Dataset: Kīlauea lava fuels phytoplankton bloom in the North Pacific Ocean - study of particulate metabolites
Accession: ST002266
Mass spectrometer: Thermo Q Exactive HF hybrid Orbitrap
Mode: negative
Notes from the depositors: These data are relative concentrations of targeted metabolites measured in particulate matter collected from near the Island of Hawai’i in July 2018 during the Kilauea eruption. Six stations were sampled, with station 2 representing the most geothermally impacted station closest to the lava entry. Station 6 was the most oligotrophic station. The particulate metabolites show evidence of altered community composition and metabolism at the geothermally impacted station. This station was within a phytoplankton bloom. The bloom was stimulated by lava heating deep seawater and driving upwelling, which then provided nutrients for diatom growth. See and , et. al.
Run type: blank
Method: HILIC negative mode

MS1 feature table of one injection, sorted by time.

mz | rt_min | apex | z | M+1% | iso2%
61.0170 | 9.99 | 2.0e5 | - | - | -
112.9846 | 9.99 | 1.3e5 | - | - | -
60.9673 | 9.99 | 1.2e5 | - | - | -
293.8918 | 9.99 | 1.0e5 | - | - | -
294.8888 | 9.99 | 6.6e4 | - | - | -
372.8663 | 9.99 | 5.9e4 | - | - | -
149.0084 | 9.99 | 3.3e4 | - | - | -
273.0292 | 10.00 | 2.9e5 | - | - | -
233.9243 | 10.00 | 2.6e5 | - | - | -
160.0275 | 10.00 | 9.4e4 | - | - | -
61.0043 | 10.00 | 6.2e4 | - | - | -
98.0237 | 10.00 | 5.1e4 | - | - | -
140.9174 | 10.00 | 3.4e4 | - | - | -
192.8893 | 10.00 | 2.9e4 | - | - | -
430.8364 | 10.02 | 8.2e4 | - | - | -
61.0093 | 10.02 | 5.0e4 | - | - | -
550.7703 | 10.02 | 4.2e4 | - | - | -
199.1700 | 10.02 | 3.4e4 | - | - | -
370.8694 | 10.04 | 2.7e5 | 1 | 26 | -
142.9720 | 10.04 | 5.4e4 | - | - | -
113.9229 | 10.04 | 4.5e4 | - | - | -
393.2785 | 10.04 | 3.2e4 | - | - | -
106.0400 | 10.05 | 3.1e5 | - | - | -
311.9024 | 10.05 | 7.8e4 | - | - | -
68.9946 | 10.05 | 5.7e4 | - | - | -
367.8863 | 10.05 | 4.1e4 | - | - | -
150.8598 | 10.07 | 1.8e5 | - | - | -
352.8588 | 10.07 | 7.5e4 | - | - | -
78.9579 | 10.07 | 7.0e4 | - | - | -
444.8645 | 10.07 | 5.9e4 | - | - | -
347.8785 | 10.07 | 3.8e4 | - | - | -
284.0496 | 10.08 | 4.8e4 | - | - | -
192.8126 | 10.08 | 3.2e4 | - | - | -
102.0550 | 10.08 | 2.8e4 | - | - | -
70.9449 | 10.10 | 2.4e5 | - | - | -
140.0014 | 10.10 | 1.1e5 | - | - | -
140.9750 | 10.10 | 4.7e4 | - | - | -
346.8803 | 10.11 | 8.2e4 | - | - | -
114.9193 | 10.11 | 6.5e4 | - | - | -
508.8145 | 10.11 | 5.5e4 | - | - | -
